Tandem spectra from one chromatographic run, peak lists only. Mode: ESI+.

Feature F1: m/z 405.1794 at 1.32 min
[178.038,87]
[181.055,574]
[199.064,566]
[202.062,77]
[217.074,1000]
[218.077,129]
[227.060,192]
[235.084,420]
[245.038,77]
[245.069,586]
[246.074,263]
[263.079,380]
[264.084,113]
[341.158,152]

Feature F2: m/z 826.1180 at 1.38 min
[89.045,30]
[179.074,38]
[188.070,497]
[189.076,95]
[205.096,107]
[235.109,36]
[331.984,39]
[426.039,41]
[477.988,44]
[622.028,1000]
[622.302,44]
[623.032,185]
[624.033,47]

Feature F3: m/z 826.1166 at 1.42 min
[146.058,68]
[170.060,40]
[188.071,435]
[189.058,49]
[205.098,171]
[206.092,56]
[348.398,38]
[403.355,50]
[421.926,38]
[485.515,48]
[540.009,38]
[571.823,39]
[622.028,1000]
[623.032,204]

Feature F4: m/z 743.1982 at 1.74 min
[185.043,116]
[221.045,148]
[283.075,86]
[383.095,1000]
[383.151,80]
[384.052,68]
[384.098,467]
[385.104,74]
[388.057,66]
[413.141,74]
[414.150,68]
[435.035,68]
[436.036,62]
[532.117,64]

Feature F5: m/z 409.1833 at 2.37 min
[135.080,58]
[136.060,204]
[170.060,58]
[193.078,52]
[225.033,50]
[226.059,55]
[241.142,134]
[260.148,102]
[261.146,115]
[278.161,1000]
[279.164,161]
[311.086,69]
[320.129,50]
[409.183,941]

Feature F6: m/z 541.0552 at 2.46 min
[92.049,37]
[108.044,172]
[116.026,39]
[151.037,30]
[156.011,1000]
[157.015,102]
[158.009,71]
[269.134,39]
[271.032,574]
[272.032,64]
[273.029,31]
[283.116,32]
[283.151,155]

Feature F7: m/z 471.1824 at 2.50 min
[143.000,76]
[153.054,106]
[173.070,76]
[185.047,92]
[227.129,94]
[234.087,190]
[235.088,156]
[259.080,98]
[266.085,82]
[267.155,122]
[283.153,96]
[440.158,126]
[441.171,182]
[471.182,1000]

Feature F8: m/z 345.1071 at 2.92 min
[95.049,63]
[97.030,75]
[97.064,55]
[123.044,65]
[125.065,56]
[137.063,67]
[138.031,116]
[140.048,111]
[153.054,110]
[181.049,1000]
[181.086,75]
[182.053,153]
[233.096,71]
[237.087,57]

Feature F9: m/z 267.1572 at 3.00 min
[105.067,119]
[107.083,117]
[116.987,98]
[121.062,89]
[129.066,95]
[131.086,157]
[133.100,104]
[142.068,115]
[147.118,121]
[161.096,93]
[173.095,89]
[209.114,104]
[249.146,87]
[267.157,1000]

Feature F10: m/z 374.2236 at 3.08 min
[105.068,101]
[123.043,84]
[133.063,141]
[151.074,193]
[161.061,129]
[162.063,83]
[167.070,193]
[175.082,81]
[177.090,1000]
[177.128,115]
[178.093,182]
[193.086,317]
[194.088,93]
[195.099,178]

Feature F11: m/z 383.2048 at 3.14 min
[95.048,144]
[109.065,186]
[137.098,160]
[150.063,118]
[225.107,183]
[235.133,118]
[237.119,120]
[248.139,573]
[249.142,1000]
[267.118,196]
[321.163,136]
[381.193,513]
[381.228,364]
[383.202,283]

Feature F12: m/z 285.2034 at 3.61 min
[105.069,74]
[107.002,45]
[107.049,1000]
[107.083,120]
[108.052,165]
[109.068,92]
[119.084,104]
[126.047,49]
[133.064,53]
[147.080,137]
[155.145,46]
[163.039,46]
[189.127,53]
[197.094,44]

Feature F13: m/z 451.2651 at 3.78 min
[123.044,67]
[131.087,99]
[151.079,70]
[227.129,64]
[245.135,78]
[251.124,72]
[265.103,77]
[335.147,89]
[335.184,123]
[394.230,86]
[433.218,111]
[433.262,127]
[449.253,212]
[451.267,1000]

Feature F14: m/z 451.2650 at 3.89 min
[133.102,72]
[165.090,76]
[195.103,71]
[277.149,80]
[293.134,72]
[331.129,71]
[335.179,172]
[393.220,79]
[394.229,77]
[433.258,168]
[435.267,117]
[449.216,196]
[449.249,322]
[451.264,1000]

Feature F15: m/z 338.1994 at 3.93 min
[79.045,216]
[114.087,200]
[121.103,211]
[139.011,216]
[151.080,216]
[161.070,216]
[191.103,249]
[195.095,200]
[207.101,254]
[218.035,551]
[260.133,216]
[274.124,222]
[319.194,292]
[338.200,1000]

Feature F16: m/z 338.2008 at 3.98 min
[95.085,216]
[140.081,227]
[159.080,239]
[162.100,233]
[167.072,437]
[189.100,227]
[210.017,261]
[231.177,210]
[237.104,205]
[249.144,273]
[273.080,205]
[292.163,239]
[319.186,341]
[338.201,1000]

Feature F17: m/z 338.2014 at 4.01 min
[83.055,269]
[111.081,396]
[116.063,321]
[137.060,612]
[149.130,455]
[167.071,388]
[175.073,276]
[175.108,306]
[191.110,351]
[203.066,276]
[209.130,321]
[259.119,291]
[319.183,321]
[338.203,1000]

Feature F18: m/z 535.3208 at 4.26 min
[107.085,114]
[163.110,119]
[167.070,102]
[234.085,102]
[249.146,95]
[263.103,95]
[297.116,115]
[335.184,100]
[361.210,105]
[419.243,138]
[475.264,97]
[477.277,124]
[533.309,258]
[535.321,1000]

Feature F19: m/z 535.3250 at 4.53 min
[123.078,195]
[183.094,160]
[189.125,138]
[291.143,160]
[309.170,149]
[333.201,203]
[335.183,157]
[349.206,217]
[418.216,157]
[420.257,141]
[532.286,154]
[533.308,767]
[533.385,173]
[535.320,1000]

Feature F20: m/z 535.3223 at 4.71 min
[143.106,135]
[184.072,218]
[191.104,186]
[249.143,180]
[309.172,238]
[335.183,208]
[377.193,146]
[391.200,174]
[393.223,218]
[419.242,378]
[433.255,143]
[477.284,250]
[533.303,469]
[535.320,1000]

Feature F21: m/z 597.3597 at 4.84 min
[125.094,162]
[135.083,108]
[149.096,146]
[151.111,123]
[189.114,130]
[207.137,116]
[353.233,343]
[379.209,116]
[409.256,125]
[437.217,114]
[511.247,112]
[594.358,112]
[595.338,421]
[597.357,1000]

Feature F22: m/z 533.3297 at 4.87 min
[125.096,854]
[171.102,555]
[184.072,1000]
[189.114,431]
[336.232,409]
[345.214,416]
[345.242,752]
[373.216,504]
[377.191,467]
[391.210,460]
[393.227,650]
[394.228,489]
[531.296,708]
[531.356,839]

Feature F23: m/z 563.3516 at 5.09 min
[107.085,155]
[127.110,103]
[153.095,168]
[165.088,109]
[227.128,140]
[245.142,109]
[335.181,147]
[361.198,125]
[375.248,114]
[420.244,138]
[448.272,109]
[505.315,223]
[561.339,433]
[563.354,1000]

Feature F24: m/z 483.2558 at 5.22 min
[134.105,95]
[175.111,148]
[193.122,91]
[193.211,91]
[195.098,134]
[201.127,168]
[211.096,125]
[219.174,118]
[233.143,105]
[259.080,91]
[281.137,118]
[348.160,100]
[413.266,127]
[483.257,1000]

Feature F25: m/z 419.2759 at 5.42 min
[97.103,70]
[125.058,74]
[190.109,72]
[194.109,110]
[216.078,83]
[233.150,85]
[247.081,72]
[249.183,83]
[291.106,81]
[291.259,74]
[359.178,81]
[401.235,104]
[417.249,132]
[419.276,1000]

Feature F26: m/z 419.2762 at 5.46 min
[93.089,64]
[109.099,106]
[155.108,100]
[173.121,66]
[189.110,66]
[197.119,64]
[201.149,59]
[227.122,102]
[232.202,62]
[239.126,73]
[315.110,59]
[399.147,61]
[417.255,67]
[419.276,1000]

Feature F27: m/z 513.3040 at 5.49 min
[95.085,152]
[151.111,150]
[165.090,112]
[173.136,110]
[207.138,182]
[211.094,112]
[213.114,131]
[223.121,123]
[241.135,147]
[267.119,158]
[467.261,1000]
[468.257,262]
[511.338,211]
[513.297,193]

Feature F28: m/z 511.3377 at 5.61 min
[99.042,87]
[109.103,68]
[111.078,75]
[120.051,68]
[121.096,68]
[149.131,91]
[153.086,80]
[155.109,82]
[159.112,82]
[198.091,75]
[223.131,112]
[239.126,85]
[467.263,102]
[511.339,1000]

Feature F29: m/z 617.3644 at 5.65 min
[171.100,387]
[189.110,330]
[227.126,426]
[277.123,268]
[289.943,368]
[365.170,278]
[393.972,278]
[397.228,254]
[455.985,268]
[477.989,330]
[540.008,1000]
[615.343,421]
[615.383,306]
[617.358,316]

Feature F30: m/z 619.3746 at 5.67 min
[267.937,108]
[269.935,85]
[331.952,154]
[393.974,256]
[395.968,109]
[413.979,190]
[415.975,237]
[455.991,143]
[475.996,236]
[477.990,433]
[540.006,1000]
[541.009,136]
[558.019,256]
[619.379,89]

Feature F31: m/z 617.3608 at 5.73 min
[125.096,391]
[145.099,323]
[149.142,316]
[189.115,436]
[227.129,699]
[295.226,316]
[393.974,496]
[476.001,353]
[477.992,361]
[540.006,947]
[558.018,421]
[569.355,398]
[615.355,368]
[617.362,1000]

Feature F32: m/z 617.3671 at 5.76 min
[107.087,372]
[125.993,291]
[227.129,273]
[291.160,267]
[393.964,360]
[455.985,273]
[457.988,349]
[475.996,355]
[477.987,506]
[540.007,1000]
[558.010,541]
[567.332,250]
[615.349,436]
[617.358,442]

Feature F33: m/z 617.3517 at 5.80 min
[153.091,337]
[160.121,294]
[163.106,394]
[189.113,300]
[227.127,444]
[249.110,306]
[307.130,288]
[401.218,281]
[429.234,275]
[477.989,275]
[499.289,300]
[540.006,587]
[562.381,262]
[617.360,1000]

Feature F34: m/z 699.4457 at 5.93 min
[97.095,103]
[143.105,113]
[159.079,144]
[163.115,115]
[165.087,103]
[177.079,108]
[181.129,103]
[231.183,126]
[445.304,105]
[511.327,110]
[605.420,338]
[606.425,113]
[697.412,115]
[699.441,1000]

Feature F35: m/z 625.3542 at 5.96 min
[331.954,36]
[393.971,48]
[455.989,36]
[475.990,47]
[477.991,57]
[540.006,170]
[541.009,46]
[558.020,70]
[622.028,1000]
[623.031,312]

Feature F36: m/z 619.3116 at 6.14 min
[331.952,139]
[351.960,133]
[353.958,97]
[373.964,83]
[393.971,211]
[413.974,167]
[415.976,211]
[455.989,158]
[475.994,237]
[477.990,365]
[540.006,1000]
[541.013,104]
[558.016,357]
[619.307,260]

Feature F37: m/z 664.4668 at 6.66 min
[171.109,30]
[184.073,161]
[207.098,27]
[209.078,27]
[213.076,30]
[213.109,35]
[227.009,28]
[235.194,28]
[461.327,33]
[475.267,27]
[477.293,27]
[582.334,29]
[661.457,36]
[664.468,1000]

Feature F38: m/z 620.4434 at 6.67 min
[290.928,107]
[331.951,157]
[351.961,94]
[393.972,291]
[413.979,143]
[415.972,159]
[455.990,150]
[457.981,118]
[475.995,205]
[477.988,337]
[540.007,1000]
[541.010,158]
[558.015,310]
[620.442,871]

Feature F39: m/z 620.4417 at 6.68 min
[331.956,101]
[351.956,114]
[373.963,115]
[393.968,165]
[395.968,80]
[413.975,158]
[415.971,88]
[455.988,208]
[475.994,213]
[477.989,262]
[540.006,1000]
[541.007,71]
[558.015,188]
[620.443,603]

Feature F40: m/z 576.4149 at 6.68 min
[81.071,39]
[93.072,46]
[239.154,28]
[280.055,37]
[289.135,39]
[307.186,38]
[330.154,42]
[401.164,68]
[425.187,27]
[527.369,42]
[573.305,52]
[574.405,34]
[576.412,1000]

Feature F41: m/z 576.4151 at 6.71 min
[133.081,92]
[145.051,97]
[166.013,87]
[167.102,90]
[173.118,79]
[211.165,84]
[233.116,103]
[243.140,82]
[283.136,84]
[315.178,87]
[330.991,92]
[347.224,84]
[548.671,87]
[576.416,1000]

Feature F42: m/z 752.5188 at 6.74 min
[107.039,79]
[184.082,66]
[191.146,63]
[211.127,61]
[258.181,70]
[273.073,66]
[281.119,59]
[293.185,66]
[320.179,68]
[355.136,59]
[411.382,59]
[631.401,63]
[750.504,61]
[752.522,1000]

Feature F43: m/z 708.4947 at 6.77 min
[115.035,203]
[123.041,203]
[165.162,209]
[167.092,243]
[203.134,237]
[247.021,216]
[309.010,237]
[367.311,209]
[427.936,223]
[468.652,230]
[473.879,223]
[494.907,223]
[705.386,297]
[708.498,1000]

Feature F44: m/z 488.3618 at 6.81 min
[195.975,141]
[211.153,93]
[285.143,78]
[485.322,108]
[488.359,1000]

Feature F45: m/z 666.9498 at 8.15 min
[87.044,858]
[101.094,331]
[115.074,362]
[133.100,496]
[211.095,834]
[227.127,339]
[384.137,346]
[409.227,354]
[440.210,409]
[495.266,1000]
[496.267,890]
[552.328,583]
[646.423,622]
[664.481,417]

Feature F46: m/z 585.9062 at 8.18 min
[105.067,589]
[119.099,554]
[123.043,554]
[153.047,607]
[157.122,571]
[168.038,554]
[191.066,536]
[261.140,554]
[283.273,571]
[295.893,589]
[316.743,589]
[429.295,589]
[465.292,661]
[583.626,1000]

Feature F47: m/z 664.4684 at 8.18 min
[87.043,213]
[115.074,102]
[318.229,94]
[383.144,267]
[439.202,346]
[440.208,166]
[495.264,1000]
[496.269,292]
[497.264,89]
[506.359,119]
[551.330,443]
[552.335,324]
[607.389,418]
[608.388,171]

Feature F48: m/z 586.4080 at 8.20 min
[157.118,604]
[175.132,490]
[184.893,773]
[217.119,604]
[253.927,623]
[255.231,660]
[311.288,509]
[374.372,623]
[386.850,566]
[530.433,642]
[555.269,642]
[558.009,1000]
[565.385,642]
[584.424,792]

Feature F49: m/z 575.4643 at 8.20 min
[113.058,52]
[139.072,51]
[151.112,48]
[157.119,63]
[164.926,45]
[183.059,48]
[205.083,45]
[246.152,51]
[261.144,37]
[263.162,1000]
[264.166,209]
[345.028,45]
[357.286,46]
[575.466,261]

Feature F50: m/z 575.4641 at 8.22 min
[105.073,49]
[111.082,44]
[151.111,74]
[203.180,44]
[236.991,50]
[262.035,54]
[263.163,1000]
[264.167,195]
[265.170,53]
[266.174,57]
[306.973,53]
[357.226,47]
[361.204,46]
[575.467,236]

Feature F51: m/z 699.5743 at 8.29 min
[87.042,56]
[133.107,30]
[205.154,28]
[227.129,34]
[311.296,46]
[341.183,30]
[389.223,33]
[467.795,33]
[673.504,33]
[675.465,36]
[675.974,36]
[685.436,58]
[697.538,31]
[699.573,1000]

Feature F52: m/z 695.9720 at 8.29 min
[87.043,1000]
[88.052,159]
[115.077,155]
[145.085,159]
[203.130,202]
[283.256,194]
[287.161,151]
[311.331,178]
[341.194,260]
[369.379,186]
[385.236,182]
[406.783,159]
[676.464,171]
[693.459,318]

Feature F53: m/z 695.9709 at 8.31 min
[87.043,1000]
[203.131,458]
[207.134,355]
[211.240,346]
[233.173,673]
[261.161,393]
[263.158,393]
[311.338,598]
[341.196,448]
[369.376,505]
[415.285,411]
[417.243,393]
[573.366,486]
[591.367,383]

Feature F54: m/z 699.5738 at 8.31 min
[87.048,34]
[125.095,47]
[203.122,27]
[215.145,36]
[226.952,29]
[256.016,29]
[317.177,29]
[317.878,28]
[389.176,31]
[503.209,28]
[675.447,32]
[676.451,54]
[697.798,38]
[699.574,1000]

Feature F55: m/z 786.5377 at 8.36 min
[107.091,101]
[117.089,255]
[124.085,685]
[125.081,123]
[125.108,90]
[174.062,107]
[233.174,115]
[303.942,99]
[313.212,93]
[389.248,112]
[517.143,96]
[607.002,115]
[685.429,205]
[786.540,1000]

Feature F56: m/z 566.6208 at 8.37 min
[101.074,39]
[124.079,41]
[125.102,35]
[215.066,39]
[282.277,117]
[296.352,45]
[299.307,103]
[310.310,139]
[311.314,69]
[327.333,38]
[447.711,36]
[549.224,47]
[564.606,310]
[566.621,1000]

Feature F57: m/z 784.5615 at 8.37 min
[115.077,231]
[117.091,461]
[124.087,1000]
[137.109,200]
[175.132,287]
[186.130,205]
[233.170,226]
[255.159,215]
[291.209,241]
[445.271,231]
[505.332,236]
[679.454,200]
[719.351,205]
[737.504,231]

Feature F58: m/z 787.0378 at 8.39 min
[117.091,102]
[124.087,718]
[125.090,163]
[126.075,99]
[127.085,97]
[184.071,116]
[226.017,102]
[371.243,138]
[378.777,110]
[389.253,108]
[442.279,105]
[506.322,138]
[685.448,152]
[787.037,1000]

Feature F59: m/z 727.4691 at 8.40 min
[87.042,201]
[255.155,166]
[283.260,169]
[319.187,144]
[341.205,172]
[417.244,204]
[447.267,154]
[457.276,151]
[467.373,163]
[685.434,846]
[686.441,282]
[687.423,232]
[725.483,213]
[727.470,1000]

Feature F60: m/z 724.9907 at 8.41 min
[87.044,522]
[145.083,254]
[200.121,368]
[203.127,333]
[209.089,211]
[417.238,232]
[495.264,500]
[551.320,263]
[552.329,241]
[573.356,294]
[685.435,1000]
[686.437,329]
[687.435,215]
[704.967,312]

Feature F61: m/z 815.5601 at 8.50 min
[115.080,90]
[117.091,160]
[167.100,101]
[171.010,88]
[233.178,129]
[279.162,92]
[309.279,110]
[311.294,101]
[363.193,88]
[389.251,105]
[531.337,94]
[779.281,92]
[813.615,162]
[815.555,1000]

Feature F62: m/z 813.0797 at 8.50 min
[87.046,326]
[97.066,295]
[101.068,264]
[117.091,853]
[175.135,636]
[177.115,326]
[233.176,1000]
[234.179,287]
[244.163,318]
[255.158,395]
[319.114,279]
[387.226,271]
[545.006,271]
[811.395,310]

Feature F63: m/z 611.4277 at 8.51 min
[109.066,67]
[123.082,80]
[130.901,65]
[186.149,75]
[201.053,71]
[209.109,73]
[255.228,78]
[283.265,80]
[385.254,65]
[399.255,63]
[428.229,69]
[472.843,73]
[482.199,63]
[611.420,1000]

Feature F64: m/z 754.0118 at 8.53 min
[65.037,238]
[87.043,1000]
[184.216,227]
[200.113,221]
[203.126,593]
[255.156,244]
[262.170,233]
[313.850,233]
[331.944,227]
[359.199,285]
[417.230,430]
[707.450,285]
[733.979,267]
[749.032,227]

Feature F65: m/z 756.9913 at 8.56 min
[87.043,255]
[145.082,66]
[203.128,143]
[233.230,54]
[279.187,69]
[359.203,58]
[399.232,69]
[417.233,52]
[475.302,56]
[533.328,57]
[591.376,68]
[733.488,52]
[733.985,75]
[756.994,1000]

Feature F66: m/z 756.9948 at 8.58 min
[87.045,147]
[99.080,101]
[141.094,87]
[170.035,116]
[203.125,112]
[213.164,107]
[261.175,98]
[283.261,92]
[417.236,101]
[419.229,98]
[447.260,116]
[471.304,90]
[475.296,103]
[756.993,1000]

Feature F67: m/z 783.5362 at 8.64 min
[87.043,700]
[99.076,250]
[105.073,256]
[117.090,556]
[165.124,275]
[197.113,262]
[203.127,1000]
[233.153,288]
[233.177,306]
[307.193,300]
[341.191,306]
[475.289,531]
[533.324,325]
[780.585,250]

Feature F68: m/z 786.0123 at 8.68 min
[87.043,219]
[124.087,79]
[203.126,160]
[291.212,58]
[341.196,94]
[399.235,71]
[417.249,61]
[429.278,53]
[475.292,73]
[476.302,58]
[559.507,82]
[613.486,52]
[783.599,68]
[786.014,1000]

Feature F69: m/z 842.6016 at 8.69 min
[117.092,746]
[118.091,360]
[163.108,351]
[175.133,1000]
[176.137,360]
[291.211,588]
[313.201,903]
[314.207,342]
[327.281,368]
[388.827,360]
[389.251,404]
[418.241,342]
[447.286,386]
[639.489,377]

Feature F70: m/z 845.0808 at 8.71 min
[87.044,119]
[117.091,175]
[137.109,113]
[175.131,150]
[184.885,107]
[233.176,218]
[255.154,121]
[294.134,113]
[389.257,119]
[430.259,130]
[530.318,119]
[841.618,158]
[843.572,251]
[845.080,1000]

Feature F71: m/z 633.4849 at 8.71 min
[147.121,89]
[193.205,76]
[211.094,1000]
[212.100,83]
[213.094,103]
[218.197,78]
[233.131,78]
[319.186,141]
[320.196,107]
[347.219,985]
[348.225,157]
[631.410,89]
[631.489,130]
[633.485,715]

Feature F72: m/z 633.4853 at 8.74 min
[135.116,76]
[147.003,51]
[211.094,614]
[213.108,60]
[273.176,53]
[319.191,75]
[347.220,1000]
[348.226,211]
[361.030,52]
[395.374,63]
[449.200,74]
[631.396,59]
[631.496,148]
[633.482,388]

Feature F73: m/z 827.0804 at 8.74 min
[87.044,1000]
[115.071,335]
[117.089,506]
[203.128,290]
[211.043,250]
[313.194,290]
[351.143,316]
[501.281,257]
[571.367,263]
[619.400,296]
[679.430,296]
[823.509,290]
[824.534,566]
[825.556,421]

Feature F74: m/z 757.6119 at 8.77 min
[87.045,42]
[123.083,55]
[151.114,48]
[203.133,50]
[395.393,44]
[411.360,51]
[425.214,50]
[430.234,44]
[445.289,47]
[447.272,96]
[544.928,44]
[623.620,44]
[755.592,188]
[757.616,1000]

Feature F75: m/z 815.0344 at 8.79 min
[87.044,188]
[149.069,51]
[157.129,72]
[203.125,114]
[229.146,46]
[417.240,69]
[457.282,55]
[475.289,67]
[531.319,46]
[591.377,46]
[649.411,48]
[765.487,66]
[813.523,73]
[815.034,1000]

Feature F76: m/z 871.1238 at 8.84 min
[115.073,543]
[117.090,504]
[175.132,1000]
[233.177,599]
[291.212,788]
[349.262,409]
[371.239,323]
[372.261,323]
[563.382,339]
[621.411,323]
[661.442,402]
[808.610,331]
[854.588,402]
[869.601,409]

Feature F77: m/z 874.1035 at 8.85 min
[117.091,214]
[118.094,140]
[175.133,238]
[233.174,153]
[277.143,151]
[313.195,132]
[389.250,153]
[621.429,127]
[871.136,138]
[871.611,188]
[871.674,124]
[872.128,214]
[872.597,116]
[874.102,1000]

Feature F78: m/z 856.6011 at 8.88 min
[87.044,775]
[117.091,718]
[175.131,1000]
[196.111,549]
[199.152,606]
[235.164,676]
[261.163,648]
[283.262,577]
[291.209,535]
[446.263,620]
[475.287,549]
[593.910,591]
[737.501,549]
[853.615,747]

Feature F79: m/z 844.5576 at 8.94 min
[87.043,337]
[97.101,116]
[200.117,111]
[203.130,121]
[262.170,149]
[307.263,175]
[359.210,113]
[399.238,116]
[649.413,152]
[650.418,139]
[821.052,126]
[821.548,123]
[841.064,190]
[844.558,1000]

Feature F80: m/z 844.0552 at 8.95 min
[87.045,261]
[203.129,105]
[261.169,96]
[341.192,140]
[357.233,76]
[359.206,100]
[417.242,118]
[418.266,74]
[457.277,106]
[475.290,127]
[533.339,138]
[840.662,83]
[841.621,208]
[844.056,1000]

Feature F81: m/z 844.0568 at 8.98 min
[87.043,345]
[117.093,86]
[133.097,86]
[221.149,86]
[223.089,90]
[255.161,95]
[317.878,102]
[533.329,112]
[648.764,90]
[765.486,105]
[840.606,141]
[840.654,188]
[841.623,255]
[844.058,1000]

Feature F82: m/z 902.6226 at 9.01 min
[117.091,267]
[175.132,204]
[233.172,177]
[313.195,131]
[389.258,167]
[545.363,109]
[587.555,129]
[615.422,114]
[661.450,97]
[899.690,112]
[900.600,153]
[900.650,134]
[900.717,165]
[902.625,1000]

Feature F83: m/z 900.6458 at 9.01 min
[87.042,330]
[117.090,1000]
[175.136,355]
[186.122,270]
[233.175,530]
[283.262,225]
[295.893,265]
[445.284,290]
[545.337,265]
[613.419,235]
[615.424,215]
[677.438,210]
[897.681,475]
[898.668,365]

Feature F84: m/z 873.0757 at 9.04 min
[87.045,210]
[115.074,62]
[117.090,61]
[145.090,72]
[203.128,178]
[233.174,69]
[341.193,74]
[399.237,70]
[850.605,53]
[869.589,81]
[869.665,57]
[870.593,78]
[870.663,56]
[873.077,1000]

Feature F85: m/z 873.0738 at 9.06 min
[87.045,128]
[145.090,64]
[200.121,50]
[203.128,85]
[204.134,79]
[261.173,47]
[279.172,48]
[319.216,46]
[341.197,50]
[359.203,59]
[417.249,57]
[707.451,58]
[870.598,133]
[873.076,1000]

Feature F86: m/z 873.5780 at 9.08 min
[87.043,268]
[117.090,130]
[147.017,109]
[175.130,104]
[197.115,101]
[203.130,254]
[233.169,126]
[371.238,104]
[417.246,123]
[561.391,116]
[870.623,159]
[870.943,99]
[871.612,222]
[873.578,1000]

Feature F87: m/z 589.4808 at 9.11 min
[87.046,120]
[105.003,91]
[147.016,130]
[177.928,86]
[217.128,91]
[263.162,1000]
[264.163,188]
[277.170,91]
[295.898,154]
[310.307,170]
[327.155,94]
[587.465,165]
[587.551,342]
[589.479,334]

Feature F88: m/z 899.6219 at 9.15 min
[87.043,740]
[117.086,264]
[175.134,366]
[203.130,1000]
[233.174,477]
[258.163,306]
[319.201,277]
[417.249,298]
[418.242,213]
[613.409,243]
[631.387,315]
[896.685,221]
[897.662,591]
[899.614,213]

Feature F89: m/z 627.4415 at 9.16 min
[207.153,458]
[233.082,699]
[233.175,771]
[255.152,1000]
[313.196,650]
[343.226,1000]
[344.225,566]
[345.204,940]
[371.245,566]
[379.216,458]
[389.245,458]
[438.296,458]
[496.336,675]
[625.307,446]

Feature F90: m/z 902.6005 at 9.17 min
[87.045,459]
[145.086,215]
[203.128,218]
[261.171,151]
[341.193,108]
[371.239,93]
[417.243,135]
[707.465,98]
[765.506,120]
[899.122,145]
[899.644,168]
[900.112,95]
[900.678,113]
[902.602,1000]

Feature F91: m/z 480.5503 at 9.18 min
[125.062,85]
[125.092,71]
[138.095,69]
[169.031,62]
[195.059,80]
[222.093,65]
[225.027,74]
[226.254,67]
[270.084,87]
[311.143,105]
[334.898,67]
[362.193,71]
[477.546,94]
[480.549,1000]

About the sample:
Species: Homo sapiens
Instrument: maXis
Study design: Skin swab metabolomics from transplant recipients on immunosuppressant therapy. Swabs were taken from face, hand and axilla at two visits (clinic ). The design supports comparing body sites within the same subjects.
Method: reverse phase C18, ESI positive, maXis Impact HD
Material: face skin swab
Treatment: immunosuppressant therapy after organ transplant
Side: Right
Time: clinic visit
Extract: methanol 100%
Clinical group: transplant recipients, chronic illness
Data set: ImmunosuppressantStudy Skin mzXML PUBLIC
